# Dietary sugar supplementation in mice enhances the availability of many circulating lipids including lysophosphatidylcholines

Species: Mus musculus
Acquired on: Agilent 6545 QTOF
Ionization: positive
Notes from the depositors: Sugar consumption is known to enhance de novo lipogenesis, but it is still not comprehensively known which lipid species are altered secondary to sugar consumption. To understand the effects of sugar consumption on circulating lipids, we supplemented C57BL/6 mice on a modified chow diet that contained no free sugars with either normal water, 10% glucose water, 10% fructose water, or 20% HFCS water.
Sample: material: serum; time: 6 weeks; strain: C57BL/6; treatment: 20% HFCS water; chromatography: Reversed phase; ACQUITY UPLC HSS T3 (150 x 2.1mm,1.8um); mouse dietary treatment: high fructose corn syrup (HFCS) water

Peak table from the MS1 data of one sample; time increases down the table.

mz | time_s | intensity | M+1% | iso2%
792.6 | 1023 | 1.5e3 | 56 | -
795.6 | 1023 | 9.7e2 | - | -
563.6 | 1023 | 6.2e2 | - | -
1199.8 | 1023 | 5.8e2 | 74 | -
1215.7 | 1023 | 4.7e2 | 109 | -
199.0 | 1023 | 4.6e2 | - | -
719.6 | 1023 | 4.5e2 | - | -
828.6 | 1023 | 3.7e2 | - | -
592.6 | 1024 | 1.9e3 | 44 | 18
346.3 | 1024 | 1.4e3 | 30 | -
924.3 | 1024 | 1.3e3 | 80 | -
798.6 | 1024 | 1.2e3 | - | -
597.5 | 1024 | 1.0e3 | 34 | -
418.4 | 1024 | 7.0e2 | - | -
686.6 | 1024 | 5.2e2 | - | -
767.6 | 1024 | 5.1e2 | - | -
509.5 | 1024 | 5.0e2 | - | -
445.4 | 1024 | 4.1e2 | - | -
383.3 | 1024 | 4.1e2 | - | -
226.2 | 1024 | 3.6e2 | - | -
742.6 | 1024 | 1.5e3 | 57 | 29
369.4 | 1024 | 8.4e2 | 34 | -
822.6 | 1024 | 7.1e2 | - | -
483.4 | 1024 | 4.4e2 | - | -
790.6 | 1025 | 1.7e3 | 52 | -
263.2 | 1025 | 8.3e2 | - | -
813.6 | 1025 | 7.6e2 | - | -
360.4 | 1025 | 4.4e2 | - | -
566.6 | 1025 | 4.0e2 | - | -
170.2 | 1025 | 3.7e2 | - | -
265.3 | 1025 | 1.0e3 | - | -
781.6 | 1025 | 8.4e2 | - | -
718.6 | 1025 | 7.7e2 | - | -
506.5 | 1025 | 3.9e2 | - | -
156.1 | 1025 | 3.4e2 | - | -
524.5 | 1026 | 8.2e2 | - | -
777.6 | 1026 | 6.9e2 | - | -
831.6 | 1026 | 5.0e2 | - | -
427.4 | 1026 | 3.3e2 | - | -
941.6 | 1026 | 1.8e3 | - | -
893.7 | 1026 | 8.2e2 | - | -
845.6 | 1026 | 5.3e2 | - | -
391.3 | 1026 | 4.6e2 | - | -
212.2 | 1026 | 3.1e2 | - | -
816.6 | 1027 | 1.8e3 | 45 | -
857.1 | 1027 | 1.8e3 | 27 | -
914.5 | 1027 | 9.7e2 | - | -
1054.5 | 1027 | 8.6e2 | - | -
879.6 | 1027 | 6.1e2 | - | -
916.5 | 1027 | 5.2e2 | - | -
846.1 | 1027 | 4.4e2 | - | -
198.2 | 1027 | 3.9e2 | - | -
832.1 | 1027 | 3.6e2 | - | -
1273.9 | 1027 | 8.5e2 | 52 | -
1690.2 | 1027 | 6.4e2 | 125 | -
820.6 | 1027 | 5.2e2 | 64 | -
753.6 | 1028 | 1.3e3 | 43 | -
1032.5 | 1028 | 1.1e3 | 60 | -
1274.4 | 1028 | 8.4e2 | - | -
776.6 | 1028 | 6.6e2 | - | -
606.5 | 1028 | 3.6e2 | - | -
780.6 | 1028 | 1.6e3 | - | -
878.6 | 1028 | 1.2e3 | - | -
839.6 | 1028 | 4.4e2 | - | -
184.1 | 1029 | 8.5e2 | - | -
1273.4 | 1029 | 5.5e2 | - | -
846.6 | 1029 | 4.1e2 | - | -
925.6 | 1029 | 1.6e3 | - | -
892.7 | 1029 | 1.5e3 | 62 | 18
386.4 | 1029 | 9.0e2 | - | -
440.4 | 1030 | 3.8e2 | - | -
820.6 | 1030 | 9.0e2 | 59 | -
1055.5 | 1030 | 4.5e2 | - | -
1076.5 | 1031 | 3.6e2 | - | -
992.6 | 1032 | 5.0e2 | 78 | -
605.6 | 1032 | 4.0e2 | - | -
746.5 | 1032 | 1.3e3 | 50 | -
915.5 | 1032 | 6.6e2 | - | -
942.6 | 1033 | 9.5e2 | 40 | -
820.6 | 1033 | 9.1e2 | - | -
882.6 | 1033 | 6.7e2 | 71 | -
926.6 | 1033 | 5.2e2 | - | -
824.5 | 1033 | 4.0e2 | - | -
547.4 | 1033 | 6.3e2 | - | -
917.5 | 1033 | 3.4e2 | - | -
744.6 | 1034 | 1.0e3 | - | -
635.5 | 1034 | 3.7e2 | - | -
305.1 | 1034 | 4.0e2 | - | -
242.9 | 1034 | 3.7e2 | - | -
773.6 | 1035 | 6.2e2 | - | -
484.4 | 1035 | 4.5e2 | - | -
694.5 | 1035 | 9.6e2 | 56 | -
383.4 | 1035 | 3.8e2 | - | -
634.5 | 1036 | 6.6e2 | - | -
708.5 | 1036 | 6.5e2 | 47 | -
757.6 | 1036 | 4.4e2 | - | -
220.9 | 1036 | 4.2e2 | - | -
744.6 | 1037 | 9.8e2 | 53 | -
665.6 | 1037 | 6.0e2 | - | -
664.6 | 1037 | 4.1e2 | - | -
766.6 | 1037 | 3.8e2 | - | -
569.4 | 1037 | 3.2e2 | - | -
582.5 | 1038 | 1.2e3 | 55 | -
819.6 | 1038 | 7.5e2 | - | -
650.6 | 1038 | 6.1e2 | - | -
617.5 | 1038 | 4.9e2 | - | -
750.5 | 1039 | 1.8e3 | 46 | 18
530.4 | 1039 | 4.8e2 | - | -
580.5 | 1039 | 3.9e2 | - | -
820.1 | 1039 | 7.0e2 | - | -
818.6 | 1039 | 6.8e2 | 59 | -
651.6 | 1039 | 5.1e2 | - | -
1199.4 | 1039 | 3.9e2 | - | -
842.5 | 1040 | 6.2e2 | - | -
1199.9 | 1040 | 4.4e2 | - | -
919.5 | 1040 | 4.2e2 | - | -
844.5 | 1041 | 3.4e2 | - | -
772.1 | 1042 | 2.1e3 | 24 | -
799.5 | 1042 | 2.1e3 | 37 | -
868.5 | 1042 | 1.4e3 | 34 | -
918.5 | 1042 | 8.8e2 | - | -
804.6 | 1042 | 7.5e2 | 67 | -
1197.4 | 1042 | 5.4e2 | - | -
1272.8 | 1042 | 4.4e2 | - | -
1191.8 | 1042 | 4.2e2 | - | -
1002.5 | 1042 | 4.0e2 | - | -
893.0 | 1042 | 4.0e2 | - | -
828.6 | 1042 | 3.2e2 | - | -
840.5 | 1042 | 1.4e3 | 49 | -
798.6 | 1042 | 1.3e3 | 51 | -
980.5 | 1042 | 9.8e2 | 53 | -
1542.6 | 1042 | 8.0e2 | 63 | -
1196.9 | 1042 | 6.8e2 | - | -
1151.9 | 1042 | 6.1e2 | - | -
881.5 | 1042 | 4.4e2 | - | -
788.6 | 1043 | 1.7e3 | - | -
958.5 | 1043 | 1.3e3 | 59 | -
1205.4 | 1043 | 4.6e2 | - | -
1204.8 | 1043 | 4.4e2 | 110 | -
1196.4 | 1043 | 4.2e2 | - | -
1151.4 | 1043 | 3.8e2 | 98 | -
1192.3 | 1043 | 3.5e2 | - | -
673.5 | 1043 | 8.9e2 | - | -
1230.9 | 1043 | 4.3e2 | - | -
586.4 | 1043 | 3.6e2 | - | -
748.5 | 1043 | 3.3e2 | - | -
848.5 | 1044 | 9.3e2 | - | -
722.5 | 1044 | 3.3e2 | - | -
1187.4 | 1044 | 1.0e3 | - | -
687.6 | 1044 | 5.7e2 | - | -
1188.4 | 1044 | 1.4e3 | 26 | -
794.6 | 1044 | 7.7e2 | - | -
1568.2 | 1044 | 7.1e2 | 60 | -
1567.7 | 1044 | 4.9e2 | 75 | -
1187.9 | 1045 | 1.5e3 | 44 | -
796.6 | 1045 | 1.3e3 | - | -
796.1 | 1045 | 5.4e2 | - | -
890.5 | 1045 | 4.9e2 | - | -
1176.4 | 1045 | 4.7e2 | - | -
674.5 | 1045 | 4.3e2 | - | -
700.5 | 1045 | 4.2e2 | - | -
1255.4 | 1045 | 3.4e2 | - | -
894.6 | 1045 | 3.3e2 | - | -
1212.9 | 1046 | 1.5e3 | 46 | -
1592.2 | 1046 | 1.4e3 | 123 | -
1212.4 | 1046 | 1.0e3 | 117 | -
797.1 | 1046 | 1.0e3 | - | -
917.6 | 1046 | 8.1e2 | - | -
1592.7 | 1046 | 3.8e2 | 104 | -
184.1 | 1046 | 1.2e3 | - | -
797.6 | 1046 | 5.9e2 | - | -
814.5 | 1046 | 5.7e2 | 59 | -
1546.2 | 1046 | 5.0e2 | 118 | -
1030.5 | 1046 | 3.3e2 | - | -
1008.5 | 1047 | 6.6e2 | 54 | -
1618.2 | 1047 | 6.5e2 | 105 | -
1246.9 | 1047 | 3.7e2 | - | -
900.6 | 1047 | 2.1e3 | 52 | 18
821.6 | 1047 | 1.3e3 | 47 | -
1237.9 | 1047 | 1.2e3 | 47 | -
1642.2 | 1047 | 1.0e3 | 119 | -
822.1 | 1047 | 1.0e3 | - | -
1200.9 | 1047 | 6.6e2 | 66 | -
1201.4 | 1047 | 6.2e2 | - | -
1200.4 | 1047 | 4.3e2 | - | -
804.6 | 1047 | 4.2e2 | - | -
1617.7 | 1047 | 4.2e2 | - | -
1548.2 | 1047 | 3.2e2 | - | -
833.1 | 1048 | 1.9e3 | 24 | -
1596.2 | 1048 | 1.4e3 | 109 | -
550.6 | 1048 | 1.4e3 | - | -
530.4 | 1048 | 8.3e2 | 43 | -
1237.4 | 1048 | 7.7e2 | 109 | -
1225.9 | 1048 | 7.1e2 | 65 | -
1226.4 | 1048 | 6.9e2 | - | -
1225.4 | 1048 | 4.9e2 | - | -
673.6 | 1049 | 5.2e2 | - | -
616.5 | 1049 | 3.7e2 | - | -
1179.7 | 1050 | 4.1e2 | 83 | -
868.7 | 1051 | 1.2e3 | 53 | -
551.6 | 1051 | 5.5e2 | - | -
742.0 | 1051 | 5.2e2 | - | -
1168.7 | 1051 | 4.6e2 | 78 | -
413.4 | 1051 | 3.9e2 | - | -
1507.9 | 1051 | 3.8e2 | - | -
854.6 | 1051 | 8.0e2 | 60 | -
794.6 | 1051 | 5.9e2 | - | -
1180.2 | 1051 | 5.3e2 | - | -
726.5 | 1051 | 5.2e2 | - | -
774.9 | 1051 | 4.1e2 | - | -
775.4 | 1052 | 4.5e2 | - | -
1169.2 | 1052 | 3.8e2 | - | -
742.5 | 1053 | 4.9e2 | - | -
1156.7 | 1053 | 4.0e2 | - | -
858.6 | 1053 | 1.2e3 | 57 | -
761.9 | 1054 | 4.5e2 | - | -
1167.2 | 1054 | 3.1e2 | 110 | -
1478.9 | 1054 | 1.9e3 | 85 | -
594.5 | 1054 | 5.4e2 | - | -
492.4 | 1055 | 1.2e3 | 30 | -
820.6 | 1055 | 1.0e3 | - | -
1155.7 | 1055 | 5.9e2 | - | -
1167.7 | 1055 | 4.1e2 | - | -
631.6 | 1055 | 3.5e2 | - | -
1156.2 | 1055 | 3.4e2 | - | -
821.1 | 1056 | 1.1e3 | - | -
831.6 | 1056 | 4.0e2 | - | -
1188.9 | 1057 | 4.7e2 | - | -
844.7 | 1058 | 8.0e2 | 63 | -
1214.9 | 1058 | 5.0e2 | - | -
616.5 | 1058 | 4.5e2 | - | -
1214.4 | 1058 | 8.0e2 | - | -
718.5 | 1058 | 5.2e2 | - | -
1618.2 | 1058 | 4.5e2 | - | -
1598.2 | 1058 | 4.4e2 | - | -
1596.2 | 1059 | 1.8e3 | - | -
1575.2 | 1059 | 5.9e2 | - | -
1546.2 | 1059 | 4.0e2 | 91 | -
1188.4 | 1059 | 3.5e2 | - | -
548.5 | 1059 | 3.4e2 | - | -
1536.2 | 1059 | 1.0e3 | 93 | -
820.6 | 1059 | 9.0e2 | - | -
1213.9 | 1059 | 8.9e2 | - | -
710.6 | 1059 | 8.7e2 | 41 | -
1594.7 | 1059 | 7.1e2 | 57 | -
830.6 | 1059 | 5.5e2 | - | -
1213.4 | 1059 | 5.3e2 | - | -
766.5 | 1060 | 4.5e2 | - | -
945.6 | 1060 | 3.8e2 | - | -
798.1 | 1060 | 1.6e3 | 24 | -
1201.4 | 1060 | 1.6e3 | 118 | -
1244.4 | 1060 | 4.7e2 | - | -
1231.4 | 1060 | 4.0e2 | - | -
1191.4 | 1060 | 3.8e2 | - | -
805.6 | 1060 | 3.7e2 | - | -
1230.9 | 1060 | 3.1e2 | - | -
797.6 | 1061 | 1.8e3 | 54 | -
1236.4 | 1061 | 4.5e2 | - | -
1235.9 | 1061 | 4.3e2 | - | -
1243.9 | 1061 | 4.3e2 | - | -
682.5 | 1061 | 3.6e2 | - | -
985.6 | 1061 | 6.0e2 | - | -
796.1 | 1061 | 5.9e2 | - | -
1189.4 | 1061 | 3.9e2 | - | -
568.4 | 1062 | 4.4e2 | - | -
944.6 | 1062 | 6.6e2 | - | -
870.6 | 1062 | 4.0e2 | - | -
984.5 | 1063 | 1.1e3 | - | -
848.6 | 1063 | 4.7e2 | - | -
818.6 | 1063 | 1.3e3 | 55 | -
840.6 | 1063 | 3.6e2 | - | -
866.5 | 1064 | 1.4e3 | - | -
798.6 | 1064 | 8.4e2 | - | -
1006.5 | 1064 | 6.6e2 | 66 | -
895.6 | 1064 | 6.2e2 | - | -
520.5 | 1064 | 7.8e2 | 44 | -
754.6 | 1064 | 4.1e2 | - | -
908.6 | 1064 | 3.5e2 | - | -
538.5 | 1065 | 1.3e3 | 42 | -
848.6 | 1065 | 5.2e2 | 64 | -
625.6 | 1066 | 8.4e2 | 47 | -
484.4 | 1066 | 4.5e2 | - | -
869.5 | 1066 | 3.6e2 | - | -
744.5 | 1066 | 3.1e2 | - | -
776.6 | 1067 | 1.0e3 | 51 | -
917.6 | 1067 | 4.3e2 | - | -
855.7 | 1067 | 3.5e2 | - | -
894.6 | 1067 | 1.7e3 | - | -
774.6 | 1067 | 7.1e2 | - | -
704.5 | 1067 | 4.0e2 | - | -
1271.5 | 1067 | 3.4e2 | - | -
867.5 | 1068 | 9.2e2 | - | -
909.5 | 1068 | 3.3e2 | - | -
744.5 | 1068 | 3.2e2 | - | -
820.6 | 1068 | 4.7e2 | - | -
1028.5 | 1068 | 3.3e2 | - | -
806.6 | 1069 | 5.0e2 | - | -
335.2 | 1069 | 4.4e2 | - | -
283.3 | 1070 | 7.3e2 | - | -
159.0 | 1070 | 4.0e2 | - | -
627.3 | 1071 | 5.8e2 | - | -
284.3 | 1071 | 3.7e2 | - | -
242.9 | 1072 | 5.5e2 | - | -
748.5 | 1072 | 7.7e2 | - | -
429.4 | 1072 | 5.0e2 | - | -
820.6 | 1073 | 8.5e2 | - | -
643.3 | 1073 | 8.5e2 | 46 | -
220.9 | 1073 | 4.6e2 | - | -
802.6 | 1073 | 3.9e2 | - | -
673.6 | 1073 | 1.8e3 | 45 | -
744.6 | 1074 | 1.2e3 | - | -
586.5 | 1074 | 8.7e2 | 51 | -
687.6 | 1074 | 5.2e2 | 65 | -
767.5 | 1074 | 3.2e2 | - | -
608.5 | 1075 | 9.1e2 | 45 | -
445.4 | 1076 | 1.8e3 | 29 | -
858.6 | 1076 | 7.9e2 | 65 | -
842.6 | 1076 | 4.7e2 | - | -
744.6 | 1077 | 1.3e3 | 55 | -
766.5 | 1077 | 9.5e2 | - | -
1010.6 | 1077 | 5.3e2 | - | -
820.6 | 1077 | 1.6e3 | 55 | -
850.6 | 1077 | 1.6e3 | - | -
970.6 | 1077 | 4.6e2 | - | -
870.7 | 1077 | 3.7e2 | - | -
921.6 | 1077 | 3.5e2 | - | -
903.6 | 1078 | 1.4e3 | 37 | -
835.1 | 1078 | 8.5e2 | - | -
823.6 | 1078 | 3.5e2 | - | -
822.1 | 1078 | 4.5e2 | - | -
936.6 | 1078 | 4.0e2 | - | -
919.6 | 1079 | 1.8e3 | 58 | -
1011.6 | 1079 | 4.1e2 | - | -
761.6 | 1079 | 1.6e3 | - | -
788.6 | 1079 | 1.6e3 | - | -
892.6 | 1079 | 1.3e3 | - | -
796.6 | 1079 | 4.7e2 | - | -
895.6 | 1079 | 4.1e2 | - | -
822.6 | 1080 | 5.2e2 | - | -
1032.5 | 1080 | 4.6e2 | - | -
797.6 | 1080 | 4.0e2 | - | -
774.6 | 1080 | 1.8e3 | 51 | -
851.6 | 1080 | 8.9e2 | 39 | -
838.6 | 1081 | 9.9e2 | 50 | -
860.6 | 1081 | 4.0e2 | - | -
360.4 | 1081 | 1.9e3 | - | -
283.3 | 1081 | 5.5e2 | - | -
774.6 | 1082 | 1.3e3 | 68 | -
790.6 | 1082 | 6.8e2 | - | -
744.6 | 1082 | 5.0e2 | - | -
664.6 | 1082 | 3.4e2 | - | -
877.7 | 1082 | 3.7e2 | 79 | -
563.5 | 1083 | 1.3e3 | 50 | -
361.4 | 1083 | 4.9e2 | - | -
766.6 | 1083 | 4.4e2 | - | -
752.6 | 1083 | 4.3e2 | 58 | -
820.5 | 1083 | 1.4e3 | - | -
863.7 | 1083 | 7.0e2 | 60 | -
607.5 | 1083 | 4.4e2 | - | -
613.5 | 1084 | 3.9e2 | - | -
1492.9 | 1084 | 1.3e3 | 76 | -
585.5 | 1084 | 8.0e2 | 43 | -
664.6 | 1084 | 5.7e2 | 57 | -
888.5 | 1084 | 3.6e2 | - | -
752.6 | 1084 | 3.6e2 | - | -
1470.9 | 1085 | 1.1e3 | 71 | -
824.6 | 1085 | 9.7e2 | 52 | -
794.6 | 1085 | 6.5e2 | 52 | -
720.6 | 1085 | 4.3e2 | - | -
369.4 | 1085 | 4.1e2 | - | -
768.9 | 1086 | 7.2e2 | 50 | -
529.5 | 1086 | 1.7e3 | 43 | -
769.4 | 1086 | 7.6e2 | - | -
802.6 | 1086 | 5.9e2 | 56 | -
567.4 | 1086 | 4.4e2 | - | -
936.6 | 1086 | 3.7e2 | - | -
761.6 | 1087 | 1.2e3 | 59 | -
718.6 | 1087 | 3.4e2 | - | -
696.5 | 1087 | 8.9e2 | 45 | -
825.6 | 1087 | 3.9e2 | - | -
832.6 | 1088 | 5.2e2 | - | -
1110.7 | 1088 | 4.7e2 | - | -
747.6 | 1089 | 9.9e2 | - | -
788.6 | 1089 | 6.6e2 | - | -
663.5 | 1090 | 6.7e2 | - | -
1109.7 | 1090 | 6.4e2 | - | -
716.4 | 1090 | 3.6e2 | - | -
658.5 | 1090 | 3.4e2 | - | -
746.6 | 1091 | 2.1e3 | - | -
768.6 | 1091 | 4.4e2 | - | -
283.3 | 1091 | 6.9e2 | - | -
264.9 | 1092 | 3.3e2 | - | -
764.6 | 1092 | 5.6e2 | - | -
540.5 | 1092 | 3.3e2 | - | -
788.6 | 1093 | 4.9e2 | - | -
450.4 | 1093 | 4.4e2 | - | -
562.5 | 1093 | 3.6e2 | - | -
879.7 | 1094 | 4.1e2 | - | -
770.6 | 1094 | 5.1e2 | - | -
765.6 | 1094 | 5.0e2 | - | -
